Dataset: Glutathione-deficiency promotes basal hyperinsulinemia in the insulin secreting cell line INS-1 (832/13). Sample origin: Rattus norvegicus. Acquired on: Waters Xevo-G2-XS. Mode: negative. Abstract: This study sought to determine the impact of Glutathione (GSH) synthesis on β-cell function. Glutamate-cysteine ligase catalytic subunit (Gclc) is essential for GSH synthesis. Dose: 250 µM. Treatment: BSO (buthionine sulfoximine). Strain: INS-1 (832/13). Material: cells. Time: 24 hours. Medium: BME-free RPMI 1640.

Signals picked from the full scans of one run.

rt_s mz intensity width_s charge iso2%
262 1122.752 2.3e4 3 1 84
262 636.857 2.2e4 4 - -
262 1136.764 2.2e4 3 1 100
262 1176.702 2.0e4 4 1 96
262 912.780 1.9e4 4 - -
262 734.834 1.8e4 4 - -
262 1162.688 1.7e4 5 1 84
262 832.814 1.5e4 3 - -
262 1010.758 1.5e4 3 1 79
262 914.777 1.4e4 4 1 86
262 944.807 1.3e4 3 1 23
262 437.117 1.3e4 3 - -
262 440.904 1.3e4 4 - -
262 818.789 1.2e4 5 - -
262 622.834 1.2e4 6 - -
262 720.810 1.1e4 5 - -
262 1082.718 1.1e4 4 - -
262 930.793 1.1e4 3 - -
262 538.880 1.1e4 4 - -
262 1042.787 1.0e4 3 1 -
262 1108.733 9.6e3 3 1 93
262 1028.770 9.1e3 3 - -
262 1112.721 8.2e3 4 1 78
262 1180.696 8.2e3 4 1 41
262 342.926 7.9e3 5 - -
262 1140.764 7.8e3 3 1 28
262 453.137 7.6e3 3 - -
262 1126.744 7.6e3 3 - -
262 1166.683 6.8e3 5 1 -
262 255.254 6.6e3 3 - -
262 722.809 6.4e3 5 - -
262 745.128 6.1e3 2 - -
262 647.339 5.8e3 2 - -
262 139.974 5.8e3 5 - -
262 902.748 5.6e3 5 - -
262 717.821 5.5e3 3 - -
262 898.764 5.4e3 5 - -
262 433.905 5.3e3 4 - -
262 426.877 1.1e4 7 - -
262 335.929 9.3e3 5 - -
262 524.855 7.8e3 6 - -
262 1172.732 6.9e3 4 1 92
262 512.031 6.8e3 4 - -
262 871.753 5.4e3 6 - -
262 1158.717 5.4e3 5 1 102
262 884.764 6.3e4 5 1 27
262 784.789 4.8e4 6 1 -
262 984.740 1.6e4 5 - -
262 1074.755 7.7e3 4 1 77
262 1060.739 5.3e3 5 - -
262 688.810 2.3e4 6 - -
262 494.956 6.1e3 7 - -
262 396.979 5.2e3 10 - -
263 637.929 3.1e4 3 1 38
263 316.080 2.6e4 6 - -
263 735.906 2.4e4 3 1 49
263 833.882 9.9e3 3 1 67
263 414.055 6.7e3 6 - -
263 819.868 6.6e3 3 - -
263 539.949 7.4e4 3 1 32
263 721.890 1.3e4 3 - -
263 723.886 6.8e3 3 - -
263 299.002 6.0e3 9 - -
263 957.779 5.5e3 3 - -
263 973.803 5.3e3 3 - -
264 343.998 2.7e4 3 1 18
264 971.803 7.0e3 3 - -
264 625.913 6.0e3 3 - -
264 427.956 3.5e4 3 - -
264 525.934 3.1e4 3 1 33
264 623.913 1.5e4 3 - -
264 628.982 1.3e4 2 1 37
264 329.981 8.8e3 3 - -
264 429.956 8.6e3 3 - -
264 513.045 7.6e3 3 - -
264 511.918 7.0e3 3 - -
264 413.943 6.7e3 3 - -
264 726.960 5.5e3 2 - -
264 611.022 5.3e3 3 - -
264 531.004 2.0e4 2 1 33
264 614.965 7.2e3 2 - -
265 516.987 9.0e3 3 1 34
265 405.110 2.0e4 3 1 15
265 335.382 1.3e4 2 - -
265 620.033 1.0e4 2 1 36
265 602.075 5.8e3 2 - -
265 299.138 1.6e4 3 1 -
265 340.066 1.1e4 3 - -
265 339.054 5.6e3 2 - -
265 522.057 5.6e3 2 - -
266 319.082 4.1e4 3 - -
266 251.071 2.4e4 5 - -
266 301.120 9.0e3 3 - -
266 351.077 5.4e3 4 1 15
266 339.048 5.2e3 3 - -
266 216.031 9.5e3 3 - -
267 168.033 8.8e3 3 - -
267 187.009 6.6e3 13 - -
268 201.025 3.7e4 14 - -
268 212.223 1.4e4 29 - -
